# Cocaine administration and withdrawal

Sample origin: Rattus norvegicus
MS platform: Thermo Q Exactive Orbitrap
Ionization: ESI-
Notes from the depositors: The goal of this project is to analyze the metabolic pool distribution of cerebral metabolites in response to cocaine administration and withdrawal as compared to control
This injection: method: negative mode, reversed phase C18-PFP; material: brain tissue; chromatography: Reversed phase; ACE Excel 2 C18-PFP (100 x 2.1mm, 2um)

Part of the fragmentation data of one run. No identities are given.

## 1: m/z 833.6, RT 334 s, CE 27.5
strong (>30%): 255.2 391.2 553.3 699.7 741.7 742.7
medium (5-30%): 241.1 256.4 279.2 297.0 392.2 415.4 474.4 554.4 571.3 577.4 700.6 701.6 743.6
weak (<5%): 409.3 578.2

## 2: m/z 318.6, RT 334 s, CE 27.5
strong (>30%): 298.5
medium (5-30%): 285.4 297.8 299.6

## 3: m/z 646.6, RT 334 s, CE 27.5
strong (>30%): 364.4 365.4 390.4 614.6 616.7 627.7
medium (5-30%): 237.2 263.3 347.4 366.3 367.4 391.4 392.4 406.5 598.7 599.6 615.6 617.8 628.6 629.6
weak (<5%): 407.6

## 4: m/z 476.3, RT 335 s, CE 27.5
strong (>30%): 279.2
medium (5-30%): 280.2

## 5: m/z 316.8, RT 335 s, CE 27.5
strong (>30%): 297.4
medium (5-30%): 296.0 299.4
weak (<5%): 199.1 257.2

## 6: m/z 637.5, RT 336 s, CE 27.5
strong (>30%): 317.5 318.5
medium (5-30%): 505.4 506.5

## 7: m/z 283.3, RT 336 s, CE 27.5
strong (>30%): 265.3 266.1 283.3

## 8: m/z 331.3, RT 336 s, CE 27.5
strong (>30%): 313.3
medium (5-30%): 314.3
weak (<5%): 331.3

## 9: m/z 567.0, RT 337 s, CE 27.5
strong (>30%): 195.1 281.0 311.4 329.2 521.7 522.7 523.7 534.7 535.7 549.4
medium (5-30%): 262.1 292.3 296.8 312.7 346.8 391.3 417.3 459.4 477.4 493.3 498.5 503.7 508.0 510.0 519.5 537.8 547.4 550.5

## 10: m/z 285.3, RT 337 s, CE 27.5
strong (>30%): 266.3
medium (5-30%): 242.2 257.2 267.1 285.3

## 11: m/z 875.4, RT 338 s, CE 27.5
strong (>30%): 726.6 727.6 741.7 742.8
medium (5-30%): 743.7 752.6 753.7
weak (<5%): 728.6

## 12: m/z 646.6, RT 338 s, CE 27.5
strong (>30%): 364.4 365.5 390.4 616.7 617.7 627.6 628.6
medium (5-30%): 237.3 263.2 347.3 366.5 391.5 392.5 406.4 598.6 614.6 615.7 629.7
weak (<5%): 367.5 599.7

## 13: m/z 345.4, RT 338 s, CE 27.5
strong (>30%): 313.3
medium (5-30%): 314.2

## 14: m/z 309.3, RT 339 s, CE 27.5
strong (>30%): 291.2
medium (5-30%): 169.1 210.0 265.2 273.3 276.3 280.9 292.3 309.1
weak (<5%): 213.2 225.3

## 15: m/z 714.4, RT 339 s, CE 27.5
strong (>30%): 255.2 279.2
medium (5-30%): 452.4

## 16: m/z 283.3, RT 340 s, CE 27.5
strong (>30%): 135.0 265.2 283.3
medium (5-30%): 108.9 159.1 174.1 187.2 199.1 227.2 239.2 251.2 264.1 265.9 266.5
weak (<5%): 188.6 189.4 197.2 212.4 213.3 220.3 253.1

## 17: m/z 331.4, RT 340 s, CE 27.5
strong (>30%): 313.4
medium (5-30%): 314.3

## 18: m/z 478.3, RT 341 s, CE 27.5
strong (>30%): 281.3

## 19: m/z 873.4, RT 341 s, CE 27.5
strong (>30%): 726.6 741.7
weak (<5%): 742.7 752.8

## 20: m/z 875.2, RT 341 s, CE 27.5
strong (>30%): 726.7 727.6 741.7 742.7
medium (5-30%): 743.7 752.7 753.6 811.7 812.7

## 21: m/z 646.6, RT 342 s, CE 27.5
strong (>30%): 364.4 365.4 390.5 614.7 616.6 617.6 627.6 628.6
medium (5-30%): 237.2 263.2 347.4 366.3 367.4 391.4 392.4 406.4 598.6 615.6 629.6
weak (<5%): 407.5 599.8

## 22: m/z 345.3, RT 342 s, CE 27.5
strong (>30%): 313.2
medium (5-30%): 314.3

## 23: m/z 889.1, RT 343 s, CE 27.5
strong (>30%): 726.6
medium (5-30%): 727.6 740.6 741.6 752.8 766.5 767.6 768.7 811.6 826.7
weak (<5%): 825.5

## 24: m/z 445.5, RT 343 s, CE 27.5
strong (>30%): 313.3 415.4
medium (5-30%): 191.1 314.4 416.4 427.4
weak (<5%): 295.4 331.3 428.4

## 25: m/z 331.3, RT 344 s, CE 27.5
strong (>30%): 313.4
medium (5-30%): 314.3

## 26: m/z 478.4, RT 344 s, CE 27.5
strong (>30%): 281.3
medium (5-30%): 282.3

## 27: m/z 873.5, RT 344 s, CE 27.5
strong (>30%): 726.7 741.7
medium (5-30%): 742.6 752.5

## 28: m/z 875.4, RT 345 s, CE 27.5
strong (>30%): 726.7 727.6 741.7 742.7
medium (5-30%): 728.6 743.7 752.6 753.6
weak (<5%): 812.7

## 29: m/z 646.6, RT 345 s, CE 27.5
strong (>30%): 364.4 365.3 390.4 616.7 617.7 627.6 628.6
medium (5-30%): 237.2 263.2 347.4 366.4 367.5 391.4 392.5 406.4 407.5 598.7 599.7 614.6 615.7 629.6
weak (<5%): 253.2

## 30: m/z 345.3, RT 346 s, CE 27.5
strong (>30%): 313.3
medium (5-30%): 314.3 331.3
